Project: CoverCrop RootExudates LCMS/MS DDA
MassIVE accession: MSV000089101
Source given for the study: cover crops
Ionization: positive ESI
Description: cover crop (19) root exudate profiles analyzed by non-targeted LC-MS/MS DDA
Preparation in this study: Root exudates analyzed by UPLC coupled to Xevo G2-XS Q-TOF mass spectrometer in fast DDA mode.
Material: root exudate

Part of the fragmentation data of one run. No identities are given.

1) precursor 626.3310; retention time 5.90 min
81.037 46
115.042 73
157.071 71
280.089 48
380.109 48
390.924 51
427.681 46
440.202 49
479.716 68
482.893 43
496.036 54
537.930 100
544.982 46
552.867 62
565.691 70
581.414 95
586.132 56
590.377 49

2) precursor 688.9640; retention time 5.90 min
688.460 2
688.489 1
688.976 100
689.349 1

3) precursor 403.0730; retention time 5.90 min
149.022 70
150.029 3
157.053 2
171.007 20
172.008 2
185.064 6
196.170 2
207.066 91
208.070 11
229.047 100
229.057 36
229.100 2
230.046 3
230.057 9
237.079 3
257.176 4
277.229 2
331.209 6

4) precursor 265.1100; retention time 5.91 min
83.089 14
95.086 14
119.086 10
121.028 12
149.023 100
149.030 88
150.027 10
194.097 10
207.066 29
210.128 12
224.149 9
233.204 18
236.149 20
237.150 11
250.160 20
251.125 10
251.139 12
251.167 16

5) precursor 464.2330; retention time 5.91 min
79.060 73
196.176 65
263.197 61
281.175 42
296.161 100
354.178 38
365.196 38
384.203 38
406.098 44
410.840 71
411.289 47
435.236 56

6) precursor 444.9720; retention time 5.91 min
100.112 12
114.091 100
114.100 16
155.130 42
182.158 11
196.169 17
210.148 13
213.196 13
220.189 24
226.198 19
228.162 24
268.211 15
268.716 19
323.236 10
326.277 23
340.259 14
341.188 12
410.289 11

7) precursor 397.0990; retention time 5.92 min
114.094 37
129.052 100
130.058 10
139.039 7
149.026 61
182.155 11
190.092 7
196.180 7
207.066 33
213.195 8
230.218 8
253.723 11
268.208 9
277.068 96
277.078 29
309.167 8
379.315 18
380.224 8

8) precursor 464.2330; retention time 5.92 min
114.097 100
115.094 35
142.060 27
142.130 27
152.063 27
193.053 37
204.047 41
210.148 27
230.076 36
243.164 28
282.249 33
336.131 29
362.273 30
384.247 36
400.257 35
426.843 28
434.738 70
446.307 31

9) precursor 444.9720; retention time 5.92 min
100.118 10
114.091 100
114.099 44
155.129 20
182.156 26
196.168 24
209.168 11
210.152 37
213.196 13
220.184 15
228.163 13
230.219 15
276.727 13
324.763 25
326.285 14
327.302 10
343.316 10
439.377 11

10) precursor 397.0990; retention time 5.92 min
114.093 37
129.049 63
129.057 77
135.083 29
149.030 29
196.181 17
207.070 97
210.152 20
230.221 12
255.082 12
277.065 100
277.080 58
293.155 12
297.170 17
309.260 12
343.029 14
356.162 13
363.204 13

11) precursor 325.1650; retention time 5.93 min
113.019 5
127.038 1
225.106 100
226.109 8
243.119 37
244.123 4
307.187 3

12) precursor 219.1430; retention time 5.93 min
77.028 19
79.057 20
93.070 17
103.031 11
119.088 24
121.107 57
131.085 20
133.108 31
135.110 14
135.121 40
145.100 25
146.100 11
161.137 22
170.108 14
188.125 13
202.136 17
203.143 100
204.086 12

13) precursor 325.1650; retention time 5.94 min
113.015 2
113.023 2
127.035 1
225.107 100
226.110 6
243.117 30
244.122 5
307.186 4

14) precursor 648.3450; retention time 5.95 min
211.164 57
364.175 53
555.563 73
584.390 100
632.230 58

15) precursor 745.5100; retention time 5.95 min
337.978 1
363.151 1
372.250 1
418.276 1
460.331 1
463.659 1
467.313 1
486.447 1
520.838 1
573.418 1
591.998 1
644.426 1
745.517 100

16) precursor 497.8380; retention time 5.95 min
100.117 29
114.093 100
115.095 18
210.158 26
228.156 14
263.720 18
268.215 16
279.202 14
283.259 14
322.257 17
341.245 31
352.790 22
353.285 18
361.805 14
388.145 20
397.314 20
416.310 15
491.396 31

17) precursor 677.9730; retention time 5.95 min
464.828 42
492.854 52
549.401 40
558.425 45
605.441 46
605.958 83
606.456 80
607.727 39
612.441 38
612.941 57
614.961 51
634.323 33
656.326 61
666.040 33
668.974 66
668.997 73
669.464 100
669.989 94

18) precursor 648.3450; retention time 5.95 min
265.116 82
633.406 100

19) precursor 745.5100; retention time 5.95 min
525.420 1
633.227 1
650.387 1
743.299 1
745.520 100

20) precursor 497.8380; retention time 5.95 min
111.052 21
114.092 100
115.094 22
132.104 17
182.161 24
196.171 21
210.151 27
228.154 14
228.163 43
265.237 17
275.208 16
309.262 15
341.247 13
352.788 25
353.284 12
425.825 17
491.401 16
492.382 28

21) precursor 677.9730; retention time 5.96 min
114.093 37
226.177 24
492.362 25
492.858 35
549.905 40
605.446 51
605.925 39
605.946 100
606.471 34
612.461 24
614.951 31
634.317 20
656.320 28
656.364 24
668.979 47
669.451 25
669.484 65
669.976 69

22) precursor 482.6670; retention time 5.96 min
114.091 100
155.128 29
182.158 32
196.171 39
209.163 17
210.145 23
268.235 30
268.728 23
277.228 21
324.754 23
325.256 19
333.268 20
340.279 38
341.240 32
380.316 21
381.304 20
389.296 19
423.140 21

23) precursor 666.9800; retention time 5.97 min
228.164 34
277.058 47
283.253 48
397.320 33
519.418 47
529.401 64
535.359 30
586.934 37
594.952 64
595.460 67
595.477 29
595.963 53
634.133 46
637.474 39
657.992 64
658.489 100
658.985 68
659.503 48

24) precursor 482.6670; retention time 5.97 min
89.060 16
114.086 32
114.094 100
115.096 21
196.170 30
209.163 25
210.147 12
210.156 13
220.184 12
268.215 35
283.244 11
296.241 12
322.245 18
326.281 16
397.313 15
415.828 15
425.075 15
439.371 17

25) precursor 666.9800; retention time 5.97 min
210.150 17
228.162 25
294.226 20
396.300 16
481.878 22
500.893 36
529.423 21
537.906 14
545.401 13
548.253 17
594.462 17
594.943 45
595.453 22
601.958 14
644.940 15
657.999 21
658.499 40
666.987 100

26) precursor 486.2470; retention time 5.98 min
96.086 53
114.093 70
328.036 42
387.296 100

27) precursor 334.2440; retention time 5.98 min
91.054 66
92.062 4
111.045 3
114.093 3
119.012 3
119.085 17
119.093 6
149.022 8
207.133 10
214.186 4
233.935 5
242.212 100
243.216 5
245.128 3
246.181 4
281.219 7
293.137 3
317.270 3

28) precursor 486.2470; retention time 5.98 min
114.096 100

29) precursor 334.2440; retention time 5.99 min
91.053 65
92.059 10
108.085 5
117.070 9
119.087 81
121.114 5
135.079 7
135.086 8
136.080 7
141.097 5
144.043 5
198.134 7
215.117 6
225.166 5
227.184 7
242.210 100
242.224 37
243.207 7

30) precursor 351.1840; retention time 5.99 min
110.090 73
122.065 70
126.113 86
138.989 61
145.020 61
147.087 75
151.109 71
153.090 71
176.123 79
210.122 79
221.119 73
235.126 87
265.110 55
293.086 91
293.130 96
322.141 100
333.184 66
333.205 62

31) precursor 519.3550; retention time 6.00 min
114.090 82
115.093 27
209.175 33
212.081 27
228.157 48
268.216 50
276.217 42
329.926 81
338.025 27
432.000 28
438.836 29
450.259 34
452.858 60
461.263 41
466.269 43
468.313 32
486.270 81
519.350 100

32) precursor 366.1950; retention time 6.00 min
100.114 61
105.042 100
177.132 68
184.171 52
223.141 44
236.136 53
243.111 60
249.103 47
265.150 43
279.146 49
288.190 45
290.088 71
292.229 45
307.155 43
323.125 48
326.099 43
349.183 77
349.198 65

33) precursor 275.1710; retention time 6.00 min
79.054 19
91.053 28
91.063 35
93.066 13
95.088 68
105.069 100
107.086 27
119.084 21
133.097 19
145.100 15
147.085 17
153.056 16
175.105 23
176.074 14
187.125 15
247.102 13
257.171 14
267.217 18

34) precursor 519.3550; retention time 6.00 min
114.088 79
114.094 32
172.050 20
212.170 22
333.782 18
422.169 21
437.345 24
437.835 34
438.174 18
438.199 19
446.366 21
447.308 19
456.393 28
486.271 44
497.835 36
500.897 22
502.896 21
519.353 100

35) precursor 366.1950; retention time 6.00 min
117.092 68
161.063 69
167.120 79
168.136 66
196.173 61
209.123 69
240.152 73
267.157 61
284.170 63
305.134 73
305.159 100
309.292 66
314.684 92
323.163 68
348.232 65
349.173 90
349.210 63
366.192 91

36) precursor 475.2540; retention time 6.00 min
133.087 12
156.065 11
174.034 12
177.114 14
213.196 11
220.954 21
259.115 13
261.148 11
280.002 10
311.047 16
343.307 12
403.179 15
411.191 10
415.221 10
435.341 15
437.237 16
458.178 11
475.257 100

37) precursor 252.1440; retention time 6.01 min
194.096 11
195.108 6
196.103 4
196.113 10
208.111 5
210.121 4
210.131 8
222.124 5
222.134 9
223.133 11
223.143 9
224.142 8
236.146 64
237.151 100
238.151 5
238.160 12

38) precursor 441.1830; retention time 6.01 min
100.113 36
114.091 87
196.174 48
197.076 61
210.153 33
211.088 58
211.099 75
220.189 46
253.100 28
253.113 100
267.119 82
267.130 28
283.246 24
313.134 30
323.251 29
386.293 30
424.192 27
441.177 87

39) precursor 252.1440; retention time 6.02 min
194.098 10
195.107 6
196.107 5
196.117 6
209.124 5
210.127 12
222.125 7
222.137 7
223.140 8
224.144 5
236.145 83
237.152 100
238.157 18

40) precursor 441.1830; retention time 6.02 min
83.088 27
114.093 53
197.075 24
209.176 30
210.146 37
211.089 29
211.098 54
217.129 21
228.151 20
245.137 19
253.095 21
253.108 95
260.113 27
267.117 100
267.137 22
271.133 19
307.263 24
322.246 37

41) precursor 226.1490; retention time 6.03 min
77.038 32
79.055 100
81.074 53
83.086 38
91.052 50
93.076 38
95.086 86
97.100 37
97.113 31
107.087 57
109.099 32
111.081 46
121.100 46
122.108 35
131.086 42
156.177 33
210.129 46
211.137 52

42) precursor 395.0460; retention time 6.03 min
114.093 5
121.023 2
121.033 3
135.080 2
149.023 100
149.030 41
150.032 4
171.002 10
171.012 20
196.169 3
196.184 3
207.066 61
208.071 4
213.195 4
229.048 43
230.132 2
318.086 2
378.186 3

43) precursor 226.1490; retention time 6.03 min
69.070 40
77.037 24
79.055 94
81.069 90
83.087 68
91.056 80
93.072 95
95.086 100
96.084 21
97.066 18
97.103 24
105.072 22
107.087 68
111.081 24
121.102 76
131.086 42
163.148 21
180.175 24

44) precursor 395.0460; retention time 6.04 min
114.092 5
121.028 5
121.109 3
149.024 95
150.024 4
166.123 4
171.007 38
207.067 100
208.066 6
229.051 60
230.053 9
233.020 4
256.102 3
279.205 5
331.757 4
334.229 5
349.223 5
352.255 4

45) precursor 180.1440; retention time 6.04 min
67.055 39
77.042 25
79.055 98
81.072 56
91.054 49
93.071 100
94.064 47
95.086 37
96.082 50
98.963 26
105.067 25
108.081 30
110.096 30
121.104 20
122.097 81
123.106 29
124.108 24
136.111 21

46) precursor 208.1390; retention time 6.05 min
67.062 6
79.054 5
81.070 7
84.959 100
84.964 54
91.054 14
93.074 16
96.081 7
105.069 5
105.075 5
121.033 10
122.036 5
124.111 4
139.068 4
145.106 4
149.130 5
162.076 4
193.088 4

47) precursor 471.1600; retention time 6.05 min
178.161 3
193.051 6
195.066 15
196.173 4
213.075 21
214.081 6
281.102 100
282.095 3
282.107 8
299.114 44
300.115 8
367.141 47
368.148 11
385.148 30
386.151 6
431.063 4
435.233 3
442.047 4

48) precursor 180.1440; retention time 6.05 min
67.053 22
77.037 34
79.054 60
79.059 19
81.069 52
81.075 32
82.064 34
91.058 100
93.070 70
93.075 19
96.084 26
98.097 24
98.967 32
108.080 27
121.107 22
122.099 40
124.113 21
136.118 36

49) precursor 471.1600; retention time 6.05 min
100.086 14
114.088 13
149.024 20
193.049 30
193.060 14
195.062 35
195.071 28
213.075 43
281.088 27
281.102 100
281.117 33
282.095 18
282.111 17
299.111 47
367.124 20
367.141 32
368.137 20
385.152 94

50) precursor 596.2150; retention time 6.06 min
89.056 3
89.062 6
133.089 2
149.024 100
150.028 4
177.112 1
193.042 2
193.053 11
237.076 9
281.104 26
282.100 1
282.112 1
325.128 3
473.145 46
474.127 1
474.150 8
474.172 3

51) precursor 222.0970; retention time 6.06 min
165.074 7
166.076 4
179.091 6
192.080 4
195.113 3
206.093 10
206.103 8
207.105 100
208.110 14

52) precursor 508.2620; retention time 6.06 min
277.065 61
345.237 41
352.813 100

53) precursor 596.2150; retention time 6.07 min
89.059 2
89.064 5
133.084 2
133.094 2
149.024 100
150.029 8
150.037 1
177.117 2
193.051 10
237.077 9
238.082 1
263.096 1
281.104 26
282.103 3
325.126 3
347.281 1
473.144 47
474.148 12

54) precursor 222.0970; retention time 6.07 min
165.073 8
206.095 22
207.105 100
208.106 7
208.116 6

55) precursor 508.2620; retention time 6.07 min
341.267 65
436.321 100

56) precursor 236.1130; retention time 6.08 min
105.071 3
165.070 5
179.091 4
191.098 3
206.095 9
207.105 3
220.117 18
221.121 100
222.119 10
222.130 5
234.129 8

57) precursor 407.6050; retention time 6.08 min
83.087 13
114.091 100
114.100 26
115.094 9
138.135 8
183.159 8
201.079 14
213.202 9
217.098 7
254.084 23
277.223 7
283.728 8
299.180 16
338.257 9
342.741 8
363.779 11
389.230 8
390.233 8

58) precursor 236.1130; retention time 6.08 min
149.025 3
154.088 6
206.094 6
208.108 3
220.110 12
220.121 3
221.121 100
222.125 22

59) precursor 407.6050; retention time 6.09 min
82.063 10
95.091 9
96.086 10
100.111 17
105.078 14
114.092 100
155.131 7
196.172 10
210.148 9
213.196 11
223.150 8
225.162 12
268.216 17
278.204 12
326.290 11
333.284 8
351.219 8
389.239 12

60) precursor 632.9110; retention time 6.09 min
166.090 58
386.141 55
531.345 56
549.709 60
565.081 54
570.411 100
597.464 59
603.891 75
611.443 69
612.338 81
